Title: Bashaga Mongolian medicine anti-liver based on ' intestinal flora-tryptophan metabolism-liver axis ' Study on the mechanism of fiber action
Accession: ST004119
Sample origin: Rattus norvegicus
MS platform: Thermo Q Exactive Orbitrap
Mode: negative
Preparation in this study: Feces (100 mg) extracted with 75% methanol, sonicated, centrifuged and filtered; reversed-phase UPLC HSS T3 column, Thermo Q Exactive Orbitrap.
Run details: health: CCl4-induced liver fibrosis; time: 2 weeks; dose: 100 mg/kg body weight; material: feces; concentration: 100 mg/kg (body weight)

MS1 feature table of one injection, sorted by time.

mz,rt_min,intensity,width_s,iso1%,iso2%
275.9057,9.47,5.3e4,50,-,-
247.8921,9.47,4.7e4,32,-,-
477.2668,9.47,4.6e4,11,-,-
439.2849,9.47,4.1e4,15,-,-
455.2814,9.47,3.9e4,22,-,-
191.1068,9.47,3.9e4,52,-,-
389.2696,9.51,4.4e5,9,27,-
431.3163,9.51,2.7e5,19,-,-
409.2957,9.51,2.1e5,9,-,-
415.3173,9.51,1.4e5,7,-,-
488.1549,9.51,1.1e5,9,-,-
106.0397,9.51,6.5e4,17,-,-
361.2593,9.51,6.5e4,9,-,-
588.3470,9.51,6.4e4,9,-,-
571.3272,9.51,6.0e4,11,-,-
345.2436,9.51,5.5e4,9,-,-
415.2857,9.51,4.2e4,11,-,-
228.9042,9.51,3.5e4,13,-,-
966.5741,9.51,3.4e4,11,-,-
257.2119,9.55,2.9e5,9,-,-
293.2485,9.55,2.1e5,15,16,-
312.2543,9.55,1.9e5,9,-,-
173.9251,9.55,1.7e5,50,-,-
129.9351,9.55,1.1e5,52,-,-
493.2627,9.55,9.5e4,17,-,-
215.8678,9.55,5.9e4,15,-,-
479.3739,9.55,5.2e4,15,-,-
127.8689,9.55,4.6e4,37,-,-
627.4824,9.55,3.8e4,13,-,-
225.8967,9.55,3.8e4,9,-,-
358.8410,9.55,3.3e4,15,-,-
473.3271,9.58,2.3e5,9,42,-
342.1136,9.58,2.2e5,9,-,-
401.2697,9.58,2.1e5,11,-,-
447.3478,9.58,1.8e5,9,-,-
591.3180,9.58,1.6e5,13,37,-
485.3271,9.58,9.9e4,11,-,-
394.8903,9.58,8.5e4,54,-,-
539.3035,9.58,4.6e4,15,-,-
525.3233,9.58,4.2e4,17,-,-
221.8420,9.58,4.0e4,15,-,-
217.8649,9.58,4.0e4,17,-,-
518.3097,9.58,3.7e4,19,-,-
457.3322,9.62,2.4e5,11,37,-
501.3195,9.62,1.8e5,13,31,-
234.8194,9.62,8.6e4,26,-,-
426.1714,9.65,6.0e5,9,29,-
416.1425,9.65,5.3e5,9,-,-
537.3205,9.65,4.8e5,11,38,-
443.1737,9.65,3.5e5,6,-,-
473.3632,9.65,2.9e5,24,-,-
482.1459,9.65,2.9e5,9,-,-
445.1736,9.65,2.7e5,6,-,-
460.0819,9.65,2.7e5,9,-,-
447.3116,9.65,1.6e5,13,-,-
529.3204,9.65,1.5e5,22,27,-
535.3082,9.65,1.3e5,15,25,-
194.9234,9.65,5.4e4,50,-,-
471.3108,9.65,5.2e4,24,-,-
479.3199,9.65,4.9e4,15,-,-
441.2313,9.65,4.3e4,11,-,-
554.3091,9.69,3.2e5,9,-,-
569.2569,9.69,3.0e5,9,47,-
513.3193,9.69,2.9e5,11,39,-
325.2745,9.69,2.7e5,15,20,-
496.3274,9.69,1.5e5,11,40,-
559.4000,9.69,1.3e5,9,-,-
494.3333,9.69,1.2e5,11,29,-
437.3270,9.69,1.1e5,9,-,-
545.2575,9.69,1.0e5,11,-,-
585.3515,9.69,9.4e4,11,-,-
636.3488,9.69,8.1e4,9,-,-
640.2916,9.69,6.0e4,9,-,-
371.2255,9.69,5.1e4,19,-,-
349.2746,9.69,4.2e4,17,-,-
437.3630,9.69,3.9e4,17,-,-
475.3789,9.69,3.8e4,11,-,-
236.8166,9.69,3.4e4,32,-,-
313.1111,9.73,2.9e5,9,-,-
342.1136,9.73,2.8e5,9,21,-
467.3140,9.73,1.9e5,13,22,31
321.2432,9.73,1.7e5,11,-,-
388.3065,9.73,1.4e5,13,-,-
552.3721,9.73,9.3e4,11,-,-
332.0850,9.73,7.9e4,15,-,-
605.4417,9.73,6.8e4,54,-,-
354.1502,9.76,2.4e5,13,-,-
326.1552,9.76,1.6e5,13,-,-
419.3164,9.76,1.4e5,6,-,-
396.0924,9.76,1.2e5,13,-,-
398.0888,9.76,1.0e5,9,-,-
651.4253,9.76,4.2e4,15,-,-
371.1527,9.80,6.2e5,9,-,-
356.2052,9.80,2.3e5,9,-,-
582.2325,9.80,1.9e5,9,-,-
356.2803,9.80,1.8e5,11,-,-
350.2696,9.80,1.4e5,9,-,-
647.3618,9.80,1.2e5,19,43,-
474.3665,9.80,1.0e5,22,-,-
326.9030,9.80,8.0e4,58,-,-
608.4606,9.80,5.7e4,19,-,-
622.2035,9.80,5.4e4,6,-,-
531.2617,9.80,4.8e4,6,-,-
429.3007,9.80,4.7e4,28,-,-
157.9302,9.80,4.4e4,37,-,-
546.2603,9.80,4.1e4,9,-,-
631.5255,9.80,3.4e4,17,-,-
475.3425,9.83,4.9e5,9,30,-
557.2931,9.83,3.6e5,9,-,-
418.2957,9.83,3.6e5,7,-,-
398.2908,9.83,2.0e5,7,-,-
118.8984,9.83,1.8e5,13,-,-
595.3848,9.83,1.8e5,11,-,-
538.3228,9.83,1.5e5,11,-,-
463.3429,9.83,1.4e5,13,-,-
620.2065,9.83,1.3e5,9,-,-
618.2091,9.83,1.2e5,9,-,-
584.2297,9.83,9.1e4,9,-,-
541.3201,9.83,6.7e4,13,-,-
417.3007,9.83,5.8e4,17,-,-
134.8881,9.83,5.0e4,22,-,-
541.3515,9.83,3.3e4,9,-,-
427.2850,9.87,4.2e5,9,31,-
589.3022,9.87,2.2e5,9,31,-
459.3114,9.87,2.1e5,11,29,-
326.2698,9.87,1.1e5,9,-,-
477.3583,9.87,1.1e5,9,-,-
511.3038,9.87,7.9e4,9,-,-
533.3844,9.87,6.8e4,87,-,-
469.2568,9.87,6.2e4,35,-,-
260.9161,9.87,4.9e4,30,-,-
655.3374,9.91,4.7e5,9,32,-
413.3058,9.91,4.2e5,9,-,-
498.3434,9.91,3.6e5,28,31,-
638.3470,9.91,1.9e5,9,-,-
471.3246,9.91,1.6e5,11,32,-
283.2276,9.91,1.5e5,9,-,-
557.3147,9.91,1.3e5,15,33,-
797.5566,9.91,1.3e5,9,48,-
481.3532,9.91,1.0e5,17,-,-
535.2730,9.91,8.7e4,30,42,-
499.3082,9.91,5.4e4,32,-,-
503.3362,9.91,4.1e4,9,-,-
525.2891,9.91,4.1e4,15,-,-
345.8936,9.91,4.0e4,11,-,-
406.1085,9.91,3.2e4,19,-,-
614.5354,9.91,3.1e4,24,-,-
425.2828,9.94,4.7e4,17,-,-
363.9097,9.94,4.3e4,30,-,-
313.2746,9.98,1.1e5,15,-,-
435.3118,9.98,8.5e4,19,-,-
515.3349,9.98,7.1e4,9,-,-
411.8805,9.98,5.8e4,63,-,-
215.0011,9.98,5.6e4,48,-,-
115.9151,9.98,5.4e4,30,-,-
119.9063,9.98,5.2e4,22,-,-
509.3840,9.98,4.8e4,41,-,-
163.9124,9.98,4.7e4,130,-,-
189.8502,9.98,4.2e4,48,-,-
207.1020,9.98,3.8e4,17,-,-
148.9379,9.98,3.1e4,15,-,-
505.2261,10.01,4.9e5,6,36,-
447.3477,10.01,4.3e5,9,31,-
473.2881,10.01,3.6e5,9,-,-
490.2785,10.01,3.1e5,6,-,-
118.9255,10.01,2.0e5,15,-,-
468.2961,10.01,1.9e5,9,-,-
428.2859,10.01,1.4e5,9,-,-
163.8963,10.01,7.8e4,22,-,-
513.2884,10.01,6.6e4,11,-,-
174.8630,10.01,5.4e4,17,-,-
968.5907,10.01,4.2e4,17,70,-
244.0041,10.01,3.1e4,19,-,-
312.2542,10.05,3.5e5,9,-,-
192.9280,10.05,1.4e5,71,-,-
471.3480,10.05,1.3e5,24,27,-
594.3766,10.05,9.3e4,13,-,-
401.1421,10.09,3.7e5,6,30,-
113.9249,10.09,3.5e5,48,-,-
471.3106,10.09,3.1e5,9,35,-
430.1449,10.09,1.8e5,6,-,-
297.2432,10.09,1.6e5,15,-,-
564.3141,10.09,1.2e5,9,-,-
328.9035,10.09,6.3e4,73,-,-
547.3246,10.09,5.2e4,9,-,-
439.2462,10.09,5.0e4,28,-,-
171.9459,10.09,4.1e4,39,-,-
350.1253,10.09,3.6e4,9,-,-
453.1947,10.12,3.2e5,9,28,-
523.3046,10.12,2.1e5,9,31,-
431.3162,10.12,1.4e5,9,33,-
372.2574,10.12,1.0e5,9,-,-
497.2939,10.12,6.6e4,28,-,-
491.3371,10.12,5.7e4,11,-,-
478.3616,10.12,3.1e4,13,-,-
564.3380,10.16,1.4e5,11,-,-
209.9182,10.16,9.1e4,84,-,-
537.3208,10.16,7.6e4,19,-,-
229.9154,10.16,4.8e4,19,-,-
374.2697,10.19,1.4e5,11,-,-
